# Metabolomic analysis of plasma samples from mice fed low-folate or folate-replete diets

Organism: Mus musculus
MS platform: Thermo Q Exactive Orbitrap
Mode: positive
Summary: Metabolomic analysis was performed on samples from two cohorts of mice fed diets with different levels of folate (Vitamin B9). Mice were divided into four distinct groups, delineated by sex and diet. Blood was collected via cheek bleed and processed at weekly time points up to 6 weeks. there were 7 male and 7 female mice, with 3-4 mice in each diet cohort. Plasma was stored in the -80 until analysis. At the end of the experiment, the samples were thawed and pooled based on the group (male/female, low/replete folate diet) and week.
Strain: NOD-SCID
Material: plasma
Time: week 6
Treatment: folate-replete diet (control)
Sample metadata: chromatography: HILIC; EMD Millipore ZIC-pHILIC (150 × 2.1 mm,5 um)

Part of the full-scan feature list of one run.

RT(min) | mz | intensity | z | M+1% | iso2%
10.37 | 803.230 | 4.6e5 | - | - | -
10.37 | 327.127 | 4.3e5 | - | - | -
10.37 | 822.907 | 3.3e5 | - | - | -
10.37 | 152.047 | 3.2e5 | - | - | -
10.37 | 188.056 | 3.1e5 | - | - | -
10.37 | 227.064 | 2.9e5 | - | - | -
10.37 | 708.229 | 2.8e5 | - | - | -
10.37 | 233.149 | 2.8e5 | - | - | -
10.37 | 86.060 | 2.4e5 | - | - | -
10.37 | 109.101 | 1.9e5 | - | - | -
10.37 | 74.060 | 1.8e5 | - | - | -
10.37 | 288.119 | 1.5e5 | - | - | -
10.37 | 716.239 | 1.4e5 | - | - | -
10.37 | 147.984 | 1.2e5 | - | - | -
10.39 | 245.113 | 8.7e5 | - | - | -
10.39 | 853.370 | 3.3e5 | - | - | -
10.39 | 758.604 | 2.7e5 | - | - | -
10.39 | 813.682 | 1.9e5 | - | - | -
10.39 | 396.915 | 1.8e5 | - | - | -
10.39 | 104.112 | 1.8e5 | - | - | -
10.41 | 750.391 | 3.1e5 | - | - | -
10.41 | 708.278 | 2.5e5 | - | - | -
10.41 | 104.080 | 2.3e5 | - | - | -
10.41 | 193.095 | 1.7e5 | - | - | -
10.41 | 74.096 | 1.3e5 | - | - | -
10.41 | 170.092 | 1.1e5 | - | - | -
10.43 | 332.156 | 4.8e5 | - | - | -
10.43 | 853.966 | 2.2e5 | - | - | -
10.43 | 184.980 | 1.5e5 | - | - | -
10.43 | 246.145 | 1.3e5 | - | - | -
10.45 | 176.067 | 8.7e5 | - | - | -
10.45 | 236.073 | 2.8e5 | - | - | -
10.45 | 203.053 | 2.7e5 | - | - | -
10.45 | 758.774 | 2.5e5 | - | - | -
10.45 | 683.473 | 2.5e5 | - | - | -
10.45 | 803.465 | 2.3e5 | - | - | -
10.45 | 162.998 | 1.7e5 | - | - | -
10.45 | 139.050 | 1.6e5 | - | - | -
10.45 | 853.681 | 1.6e5 | - | - | -
10.45 | 154.044 | 9.6e4 | - | - | -
10.47 | 759.082 | 2.6e5 | - | - | -
10.47 | 910.397 | 2.0e5 | - | - | -
10.47 | 750.582 | 2.0e5 | - | - | -
10.47 | 140.118 | 1.5e5 | - | - | -
10.49 | 759.304 | 2.6e5 | - | - | -
10.49 | 186.124 | 1.9e5 | - | - | -
10.49 | 262.150 | 1.3e5 | - | - | -
10.51 | 104.071 | 6.9e5 | - | - | -
10.51 | 822.960 | 2.1e5 | - | - | -
10.51 | 405.199 | 2.1e5 | - | - | -
10.51 | 710.875 | 1.6e5 | - | - | -
10.51 | 758.828 | 1.4e5 | - | - | -
10.51 | 173.154 | 1.1e5 | - | - | -
10.53 | 128.954 | 3.8e5 | - | - | -
10.53 | 759.192 | 3.2e5 | - | - | -
10.53 | 743.690 | 2.8e5 | - | - | -
10.55 | 758.886 | 3.4e5 | - | - | -
10.55 | 255.064 | 1.8e5 | - | - | -
10.57 | 685.358 | 1.7e5 | - | - | -
10.59 | 314.123 | 2.6e5 | - | - | -
10.59 | 327.008 | 2.0e5 | - | - | -
10.59 | 252.049 | 1.5e5 | - | - | -
10.61 | 284.121 | 4.9e5 | - | - | -
10.61 | 232.140 | 4.1e5 | - | - | -
10.61 | 291.155 | 4.0e5 | - | - | -
10.61 | 853.557 | 2.7e5 | - | - | -
10.61 | 759.414 | 2.4e5 | - | - | -
10.61 | 257.074 | 2.2e5 | - | - | -
10.61 | 233.161 | 1.4e5 | - | - | -
10.61 | 331.147 | 1.3e5 | - | - | -
10.61 | 142.086 | 1.3e5 | - | - | -
10.61 | 369.351 | 1.1e5 | - | - | -
10.63 | 704.577 | 2.0e5 | - | - | -
10.63 | 247.129 | 1.7e5 | - | - | -
10.63 | 284.995 | 1.7e5 | - | - | -
10.65 | 271.027 | 3.9e5 | - | - | -
10.65 | 231.098 | 3.7e5 | - | - | -
10.65 | 744.583 | 2.5e5 | - | - | -
10.65 | 212.082 | 1.5e5 | - | - | -
10.67 | 267.020 | 5.5e5 | - | - | -
10.67 | 278.987 | 2.7e5 | - | - | -
10.68 | 190.993 | 8.1e5 | - | - | -
10.70 | 295.150 | 6.9e5 | - | - | -
10.70 | 298.137 | 6.7e5 | - | - | -
10.70 | 232.165 | 2.1e5 | - | - | -
10.72 | 147.113 | 3.4e5 | - | - | -
10.72 | 854.092 | 1.7e5 | - | - | -
10.76 | 219.134 | 5.9e5 | - | - | -
10.78 | 221.077 | 4.8e5 | - | - | -
10.80 | 308.091 | 6.5e5 | - | - | -
10.80 | 739.177 | 5.5e5 | - | - | -
10.80 | 755.106 | 2.2e5 | - | - | -
10.86 | 176.961 | 7.8e5 | - | - | -
10.86 | 735.827 | 5.0e5 | - | - | -
10.86 | 256.928 | 3.5e5 | - | - | -
10.86 | 380.857 | 3.5e5 | - | - | -
10.88 | 278.909 | 3.1e5 | - | - | -
10.88 | 358.876 | 3.0e5 | - | - | -
10.90 | 336.894 | 4.1e5 | - | - | -
10.90 | 416.860 | 2.4e5 | - | - | -
10.90 | 715.648 | 2.3e5 | - | - | -
10.90 | 813.683 | 2.2e5 | - | - | -
10.92 | 223.075 | 5.2e5 | - | - | -
10.94 | 798.868 | 4.2e5 | - | - | -
10.94 | 755.634 | 3.3e5 | - | - | -
10.98 | 798.811 | 4.5e5 | - | - | -
11.00 | 735.913 | 4.2e5 | - | - | -
11.02 | 776.621 | 9.9e5 | - | - | -
11.02 | 755.858 | 3.4e5 | - | - | -
11.04 | 776.481 | 4.6e5 | - | - | -
11.04 | 735.749 | 3.1e5 | - | - | -
11.06 | 797.841 | 2.2e5 | - | - | -
11.08 | 735.695 | 7.2e5 | - | - | -
11.08 | 752.937 | 2.5e5 | - | - | -
11.10 | 776.512 | 7.3e5 | - | - | -
11.10 | 735.447 | 2.5e5 | 3 | 215 | -
11.11 | 755.576 | 4.4e5 | - | - | -
11.11 | 798.665 | 2.6e5 | - | - | -
11.13 | 218.150 | 2.6e5 | - | - | -
11.13 | 796.212 | 2.4e5 | - | - | -
11.15 | 142.948 | 4.7e5 | - | - | -
11.15 | 733.816 | 3.1e5 | - | - | -
11.17 | 347.179 | 4.8e5 | - | - | -
11.17 | 798.698 | 4.2e5 | - | - | -
11.17 | 715.038 | 3.4e5 | - | - | -
11.17 | 155.107 | 2.2e5 | - | - | -
11.21 | 755.957 | 2.3e5 | - | - | -
11.23 | 295.149 | 7.9e5 | - | - | -
11.23 | 291.155 | 5.2e5 | - | - | -
11.23 | 716.883 | 3.1e5 | - | - | -
11.23 | 798.901 | 2.7e5 | - | - | -
11.23 | 300.891 | 2.3e5 | - | - | -
11.25 | 759.300 | 2.8e5 | - | - | -
11.25 | 716.426 | 2.8e5 | - | - | -
11.25 | 752.853 | 2.6e5 | - | - | -
11.29 | 736.015 | 3.3e5 | - | - | -
11.31 | 776.591 | 3.4e5 | - | - | -
11.31 | 820.936 | 2.2e5 | - | - | -
11.33 | 175.144 | 9.6e5 | - | - | -
11.33 | 205.118 | 9.3e5 | - | - | -
11.33 | 291.130 | 9.0e5 | - | - | -
11.33 | 755.602 | 5.0e5 | - | - | -
11.33 | 735.803 | 4.8e5 | - | - | -
11.33 | 234.145 | 4.0e5 | - | - | -
11.37 | 753.395 | 2.6e5 | - | - | -
11.39 | 735.853 | 4.5e5 | - | - | -
11.39 | 822.366 | 3.0e5 | - | - | -
11.39 | 716.419 | 3.0e5 | - | - | -
11.39 | 279.159 | 2.2e5 | - | - | -
11.41 | 405.161 | 4.0e5 | - | - | -
11.43 | 847.163 | 5.5e5 | - | - | -
11.43 | 291.118 | 5.3e5 | - | - | -
11.43 | 735.724 | 4.1e5 | - | - | -
11.43 | 731.536 | 2.4e5 | - | - | -
11.43 | 329.005 | 1.8e5 | - | - | -
11.45 | 822.160 | 3.2e5 | - | - | -
11.45 | 931.612 | 2.7e5 | - | - | -
11.45 | 754.258 | 2.1e5 | - | - | -
11.45 | 147.076 | 1.7e5 | - | - | -
11.47 | 762.590 | 3.9e5 | - | - | -
11.47 | 754.797 | 2.9e5 | - | - | -
11.47 | 242.642 | 2.4e5 | - | - | -
11.49 | 221.149 | 1.1e6 | - | - | -
11.49 | 873.510 | 3.7e5 | - | - | -
11.49 | 822.337 | 2.8e5 | - | - | -
11.49 | 191.139 | 1.7e5 | - | - | -
11.51 | 798.753 | 4.9e5 | - | - | -
11.55 | 298.052 | 2.3e5 | - | - | -
11.57 | 449.077 | 9.9e5 | - | - | -
11.57 | 430.098 | 8.7e5 | - | - | -
11.57 | 431.102 | 4.7e5 | - | - | -
11.57 | 776.069 | 2.5e5 | - | - | -
11.57 | 452.080 | 1.6e5 | - | - | -
11.59 | 112.087 | 5.5e5 | - | - | -
11.59 | 704.578 | 3.1e5 | - | - | -
11.59 | 434.106 | 2.2e5 | - | - | -
11.61 | 245.038 | 1.2e5 | - | - | -
11.63 | 277.103 | 8.9e5 | - | - | -
11.65 | 392.055 | 2.3e5 | - | - | -
11.65 | 172.116 | 1.3e5 | - | - | -
11.67 | 755.606 | 3.7e5 | - | - | -
11.67 | 290.145 | 2.5e5 | - | - | -
11.69 | 298.137 | 2.4e5 | - | - | -
11.69 | 164.930 | 2.0e5 | - | - | -
11.71 | 796.582 | 2.1e5 | - | - | -
11.71 | 203.007 | 1.3e5 | - | - | -
11.71 | 189.113 | 1.2e5 | - | - | -
11.77 | 220.925 | 1.9e5 | - | - | -
11.79 | 808.581 | 2.7e5 | - | - | -
11.81 | 262.139 | 5.1e5 | - | - | -
11.81 | 365.207 | 1.7e5 | - | - | -
11.83 | 405.199 | 1.8e5 | - | - | -
11.83 | 798.638 | 1.7e5 | - | - | -
11.85 | 290.087 | 2.3e5 | - | - | -
11.86 | 798.812 | 1.6e5 | - | - | -
11.86 | 300.891 | 1.1e5 | - | - | -
11.88 | 138.055 | 3.6e5 | - | - | -
11.88 | 873.823 | 1.5e5 | - | - | -
11.90 | 780.550 | 2.0e5 | - | - | -
11.90 | 147.076 | 1.3e5 | - | - | -
11.92 | 218.150 | 5.1e5 | - | - | -
11.92 | 254.993 | 2.5e5 | - | - | -
11.92 | 250.038 | 2.3e5 | - | - | -
11.94 | 276.975 | 2.5e5 | - | - | -
11.94 | 847.014 | 2.0e5 | - | - | -
11.96 | 673.229 | 5.2e5 | - | - | -
11.96 | 205.991 | 1.7e5 | - | - | -
11.98 | 201.984 | 9.5e5 | - | - | -
11.98 | 755.575 | 2.9e5 | - | - | -
11.98 | 245.948 | 1.4e5 | - | - | -
12.02 | 313.175 | 1.3e5 | - | - | -
12.02 | 731.604 | 1.0e5 | - | - | -
12.04 | 798.812 | 2.1e5 | - | - | -
12.04 | 205.155 | 1.8e5 | - | - | -
12.04 | 193.134 | 1.3e5 | - | - | -
12.04 | 84.081 | 1.3e5 | - | - | -
12.06 | 755.713 | 2.5e5 | - | - | -
12.08 | 250.051 | 5.8e5 | - | - | -
12.08 | 129.102 | 4.5e5 | - | - | -
12.08 | 307.083 | 4.3e5 | - | - | -
12.08 | 128.953 | 2.4e5 | - | - | -
12.08 | 755.659 | 1.7e5 | - | - | -
12.08 | 674.231 | 1.5e5 | - | - | -
12.08 | 750.252 | 1.3e5 | - | - | -
12.08 | 86.060 | 1.2e5 | - | - | -
12.10 | 310.087 | 4.5e5 | - | - | -
12.10 | 635.140 | 2.7e5 | - | - | -
12.10 | 123.040 | 2.7e5 | - | - | -
12.10 | 100.076 | 1.1e5 | - | - | -
12.12 | 641.148 | 2.6e5 | - | - | -
12.14 | 734.567 | 2.7e5 | - | - | -
12.20 | 175.144 | 5.4e5 | - | - | -
12.20 | 556.137 | 2.1e5 | - | - | -
12.20 | 776.568 | 1.7e5 | - | - | -
12.20 | 120.065 | 1.1e5 | - | - | -
12.24 | 164.921 | 3.2e5 | - | - | -
12.24 | 809.584 | 1.7e5 | - | - | -
12.26 | 807.571 | 3.3e5 | - | - | -
12.26 | 822.219 | 1.6e5 | - | - | -
12.26 | 354.026 | 1.3e5 | - | - | -
12.28 | 262.888 | 3.8e5 | - | - | -
12.28 | 836.544 | 1.5e5 | - | - | -
12.30 | 142.939 | 6.1e5 | - | - | -
12.30 | 166.097 | 2.5e5 | - | - | -
12.30 | 121.966 | 2.4e5 | - | - | -
12.30 | 152.047 | 2.2e5 | - | - | -
12.30 | 776.651 | 1.7e5 | - | - | -
12.30 | 370.097 | 1.5e5 | - | - | -
12.30 | 147.076 | 1.4e5 | - | - | -
12.30 | 257.933 | 1.1e5 | - | - | -
12.32 | 220.916 | 1.9e5 | - | - | -
12.32 | 212.012 | 1.5e5 | - | - | -
12.34 | 212.087 | 3.3e5 | - | - | -
12.34 | 103.955 | 2.0e5 | - | - | -
12.36 | 176.962 | 4.2e5 | - | - | -
12.36 | 133.028 | 2.9e5 | - | - | -
12.36 | 194.085 | 2.9e5 | - | - | -
12.36 | 813.618 | 2.4e5 | - | - | -
12.36 | 248.022 | 2.4e5 | - | - | -
12.36 | 252.977 | 2.1e5 | - | - | -
12.36 | 290.072 | 1.7e5 | - | - | -
12.36 | 735.572 | 1.4e5 | - | - | -
12.36 | 212.081 | 1.3e5 | - | - | -
12.36 | 189.113 | 1.3e5 | - | - | -
12.36 | 87.511 | 9.0e4 | - | - | -
12.38 | 813.682 | 4.0e5 | 1 | 56 | -
12.38 | 212.106 | 3.5e5 | - | - | -
12.38 | 137.983 | 3.1e5 | - | - | -
12.38 | 212.103 | 2.6e5 | - | - | -
12.38 | 213.094 | 2.5e5 | - | - | -
12.38 | 194.118 | 2.4e5 | - | - | -
12.38 | 87.399 | 1.8e5 | - | - | -
12.38 | 168.138 | 1.5e5 | - | - | -
12.38 | 212.177 | 1.4e5 | - | - | -
12.38 | 84.284 | 1.4e5 | - | - | -
12.40 | 168.069 | 3.7e5 | - | - | -
12.40 | 835.603 | 3.6e5 | - | - | -
12.40 | 270.156 | 3.0e5 | - | - | -
12.40 | 704.576 | 1.9e5 | - | - | -
12.40 | 819.923 | 1.9e5 | - | - | -
12.40 | 731.604 | 1.4e5 | - | - | -
12.42 | 864.575 | 1.9e5 | - | - | -
12.42 | 158.154 | 1.3e5 | - | - | -
12.42 | 186.124 | 1.3e5 | - | - | -
12.42 | 212.109 | 1.2e5 | - | - | -
12.42 | 241.154 | 9.6e4 | - | - | -
12.44 | 193.034 | 4.5e5 | - | - | -
12.44 | 147.029 | 2.5e5 | - | - | -
12.44 | 772.584 | 2.0e5 | - | - | -
12.44 | 175.024 | 2.0e5 | - | - | -
12.44 | 129.018 | 1.8e5 | - | - | -
12.44 | 139.003 | 1.8e5 | - | - | -
12.46 | 312.971 | 1.9e5 | - | - | -
12.46 | 215.094 | 1.8e5 | - | - | -
12.46 | 353.997 | 1.7e5 | - | - | -
12.46 | 836.608 | 1.7e5 | - | - | -
12.46 | 212.014 | 1.4e5 | - | - | -
12.48 | 297.056 | 4.2e5 | - | - | -
12.48 | 274.041 | 2.3e5 | - | - | -
12.48 | 155.107 | 2.0e5 | - | - | -
12.50 | 256.030 | 5.1e5 | - | - | -
12.50 | 230.990 | 2.5e5 | - | - | -
12.50 | 814.626 | 1.9e5 | - | - | -
12.51 | 407.030 | 2.4e5 | - | - | -
12.51 | 256.042 | 1.4e5 | - | - | -
12.51 | 803.171 | 1.2e5 | - | - | -
12.53 | 177.102 | 2.9e5 | - | - | -
12.53 | 199.181 | 9.8e4 | - | - | -
12.55 | 236.998 | 7.2e5 | - | - | -
12.55 | 776.621 | 2.3e5 | - | - | -
12.55 | 213.121 | 1.7e5 | - | - | -
12.55 | 123.964 | 1.2e5 | - | - | -
12.55 | 128.107 | 9.8e4 | - | - | -
12.57 | 755.603 | 2.4e5 | - | - | -
12.57 | 402.226 | 2.1e5 | - | - | -
12.57 | 278.012 | 1.1e5 | - | - | -
12.59 | 126.103 | 1.7e5 | - | - | -
12.59 | 735.883 | 1.7e5 | - | - | -
12.59 | 901.751 | 1.4e5 | - | - | -
12.61 | 70.065 | 3.2e5 | - | - | -
12.61 | 344.185 | 2.5e5 | - | - | -
12.61 | 186.124 | 1.1e5 | - | - | -
12.63 | 155.079 | 2.5e5 | - | - | -
12.63 | 145.986 | 1.4e5 | - | - | -
12.67 | 165.113 | 2.2e5 | - | - | -
12.67 | 177.061 | 1.7e5 | - | - | -
12.69 | 803.409 | 1.6e5 | - | - | -
12.69 | 90.055 | 9.0e4 | - | - | -
12.71 | 212.106 | 2.2e5 | - | - | -
12.71 | 218.150 | 1.2e5 | - | - | -
12.71 | 975.209 | 1.2e5 | - | - | -
12.71 | 110.071 | 1.1e5 | - | - | -
12.71 | 369.351 | 9.8e4 | - | - | -
12.73 | 790.613 | 1.2e5 | - | - | -
12.73 | 853.556 | 1.1e5 | - | - | -
12.73 | 120.066 | 7.7e4 | - | - | -
12.75 | 873.418 | 1.2e5 | - | - | -
12.77 | 130.159 | 9.3e4 | - | - | -
12.77 | 105.954 | 8.6e4 | - | - | -
12.79 | 836.606 | 9.5e4 | - | - | -
12.79 | 212.177 | 9.3e4 | - | - | -
12.79 | 226.180 | 7.7e4 | - | - | -
12.81 | 853.496 | 2.1e5 | - | - | -
12.81 | 313.175 | 1.4e5 | - | - | -
12.81 | 798.127 | 1.1e5 | - | - | -
12.83 | 803.349 | 1.7e5 | - | - | -
12.83 | 776.565 | 1.7e5 | - | - | -
12.83 | 302.182 | 1.2e5 | - | - | -
12.85 | 83.060 | 2.6e5 | - | - | -
12.85 | 188.139 | 1.8e5 | - | - | -
12.85 | 790.342 | 1.0e5 | - | - | -
12.85 | 111.055 | 1.0e5 | - | - | -
12.85 | 814.626 | 7.7e4 | - | - | -
12.85 | 190.098 | 7.3e4 | - | - | -
12.87 | 84.081 | 1.1e5 | - | - | -
12.87 | 237.911 | 8.2e4 | - | - | -
12.89 | 130.086 | 1.0e6 | 1 | 10 | -
12.89 | 131.107 | 2.7e5 | - | - | -
12.89 | 144.102 | 1.5e5 | - | - | -
12.89 | 109.101 | 1.4e5 | - | - | -
12.89 | 236.073 | 1.1e5 | - | - | -
12.89 | 853.370 | 9.1e4 | - | - | -
12.91 | 248.170 | 2.8e5 | - | - | -
12.91 | 372.215 | 2.0e5 | - | - | -
12.91 | 910.260 | 1.3e5 | - | - | -
12.91 | 846.869 | 9.7e4 | - | - | -
12.91 | 811.665 | 8.9e4 | - | - | -
12.91 | 82.014 | 6.8e4 | - | - | -
12.93 | 931.716 | 1.6e5 | - | - | -
12.95 | 172.116 | 1.2e5 | - | - | -
12.97 | 405.199 | 1.2e5 | - | - | -
12.97 | 755.603 | 1.1e5 | - | - | -
12.97 | 172.153 | 8.2e4 | - | - | -
12.97 | 190.050 | 7.0e4 | - | - | -
13.01 | 250.051 | 4.1e5 | - | - | -
13.01 | 780.549 | 9.1e4 | - | - | -
13.03 | 235.080 | 1.7e5 | - | - | -
13.03 | 391.960 | 9.2e4 | - | - | -
13.05 | 910.393 | 8.0e4 | - | - | -
13.05 | 910.328 | 7.9e4 | - | - | -
13.07 | 164.067 | 1.2e5 | - | - | -
13.07 | 910.462 | 7.9e4 | - | - | -
13.09 | 853.307 | 8.7e4 | - | - | -
13.09 | 384.221 | 7.3e4 | - | - | -
13.11 | 304.899 | 8.1e4 | - | - | -
13.11 | 853.432 | 7.7e4 | - | - | -
13.13 | 142.948 | 1.7e5 | - | - | -
13.13 | 382.876 | 7.6e4 | - | - | -
13.15 | 396.915 | 1.0e5 | - | - | -
13.19 | 128.953 | 4.6e5 | - | - | -
13.19 | 220.925 | 1.3e5 | - | - | -
13.19 | 141.051 | 7.0e4 | - | - | -
13.21 | 164.930 | 1.4e5 | - | - | -
13.21 | 149.060 | 7.5e4 | - | - | -
13.25 | 144.927 | 1.2e5 | - | - | -
13.40 | 308.091 | 3.6e5 | - | - | -
13.40 | 311.094 | 1.1e5 | - | - | -
13.40 | 330.073 | 9.1e4 | - | - | -
13.46 | 251.135 | 8.3e4 | - | - | -
13.48 | 246.181 | 1.4e5 | - | - | -
